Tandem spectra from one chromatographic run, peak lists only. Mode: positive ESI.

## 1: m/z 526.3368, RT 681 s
VS (50-100%):
357.2788
S (15-50%):
358.2821
M (4-15%):
339.2683, 221.1537, 247.1694, 275.2009, 215.1795, 321.2575
W (0-4%):
149.1327, 311.2732, 261.1849, 385.2726, 195.1381, 359.2847, 81.0707, 175.1237, 175.1479, 161.1323, 340.2711, 135.1172, 243.2109, 227.0834, 95.0862, 163.1481, 89.0241, 107.0860, 121.1014, 93.0707, 109.1015, 229.1946, 193.1226, 147.1172, 181.1222, 235.1690, 105.0706, 119.0859

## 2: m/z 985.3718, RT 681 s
VS (50-100%):
512.1667, 496.1940
S (15-50%):
513.1683, 246.0734, 510.2443, 511.2476, 497.1954
M (4-15%):
513.2841, 784.5987, 335.1256, 119.1341
W (0-4%):
247.0763, 463.9493, 253.0041, 74.9199

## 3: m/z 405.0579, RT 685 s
VS (50-100%):
405.0580, 263.1066
M (4-15%):
255.1378, 264.1097, 283.1326, 101.0605
W (0-4%):
105.0706, 241.1226, 213.1279, 237.1283, 346.1441, 318.1497, 284.1362, 265.1220, 256.1410, 290.1544, 227.1426, 90.0556, 151.0753, 133.1017, 185.1318, 240.1158, 209.1329, 135.0809, 131.0857, 71.0866, 265.0344, 202.0990

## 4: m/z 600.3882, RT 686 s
VS (50-100%):
135.0809
S (15-50%):
383.0760
M (4-15%):
410.0363, 411.0361, 136.0843, 100.1130, 355.2630, 384.0778, 173.0812, 337.2516, 356.2650
W (0-4%):
105.0706, 211.1119, 239.1077, 383.0284, 227.1792, 173.0952, 89.0606, 213.1272, 170.0788, 396.0396, 319.2418, 338.2553, 546.3547, 101.0602

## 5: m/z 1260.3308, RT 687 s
VS (50-100%):
405.0580
S (15-50%):
496.1939, 406.0620
M (4-15%):
497.1983, 878.0081, 877.0066, 1258.0234, 878.9963
W (0-4%):
876.0085, 383.0756, 332.1096, 335.1247, 841.0414, 404.0522, 835.9722, 496.1241, 879.9880, 478.1798, 352.1520, 1216.0259, 239.0923, 862.9592

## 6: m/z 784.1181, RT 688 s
VS (50-100%):
383.0760
S (15-50%):
402.0495, 411.0549, 384.0796
M (4-15%):
403.0520, 385.0831, 412.0593, 184.0741, 405.0578
W (0-4%):
642.5912, 641.5877, 399.2447, 400.2472, 593.0830, 713.4446, 457.0462, 398.2432

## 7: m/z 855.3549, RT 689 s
VS (50-100%):
405.0580, 473.2875
S (15-50%):
413.2660, 474.2906, 406.0614, 383.0760
M (4-15%):
414.2694, 819.0646
W (0-4%):
384.0808, 475.2953, 407.0652, 431.2771, 821.0648, 820.0670

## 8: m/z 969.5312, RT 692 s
VS (50-100%):
355.2634, 265.1223, 263.1075, 318.1494, 346.1442, 185.1329, 213.1278
S (15-50%):
336.1606, 239.1064, 237.1272, 389.1604, 364.1543, 245.1534, 378.1699, 473.2882, 243.1377, 211.1118, 356.2678, 523.2339, 522.2324
M (4-15%):
406.1637, 275.1073, 253.1222, 325.1433, 328.1323, 308.1650, 448.1740, 290.1530, 484.1992, 281.1157, 266.1247, 264.1106, 301.1446, 360.1588, 279.1031, 319.1327

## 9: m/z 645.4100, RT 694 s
VS (50-100%):
121.0653
S (15-50%):
337.2526, 532.3422
M (4-15%):
122.0687, 533.3457, 412.2843, 84.0816, 319.2421, 338.2547
W (0-4%):
584.3923, 268.3007, 278.1391, 413.2872, 534.3477, 213.1635, 556.3604, 209.1330, 355.2629, 227.1441, 213.1283

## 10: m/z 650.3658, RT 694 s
VS (50-100%):
590.3450
S (15-50%):
591.3481, 650.3668
M (4-15%):
337.2524, 592.3541
W (0-4%):
260.1501, 105.0704, 319.2415, 89.0609, 101.0606, 470.2925, 115.0762, 135.0809

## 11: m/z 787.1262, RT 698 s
VS (50-100%):
405.0580
S (15-50%):
406.0615
M (4-15%):
357.2791, 184.0738, 358.2826
W (0-4%):
407.0638, 268.3007

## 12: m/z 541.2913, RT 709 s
VS (50-100%):
134.0969
M (4-15%):
234.1489, 262.1438, 135.1003
W (0-4%):
454.2935, 227.0834, 135.0814, 173.0966, 263.1472, 180.1025, 235.1513, 483.3103, 100.1130, 280.1552, 105.0706, 357.2776, 89.0606, 302.0998, 355.2625

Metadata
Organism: Fusarium fujikuroi
Acquired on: Q Exactive
Medium: low-nitrogen ICI medium (6 mM NH4NO3)
Treatment: unconditioned medium control
Material: culture extract
Study: Fusarium
Accession: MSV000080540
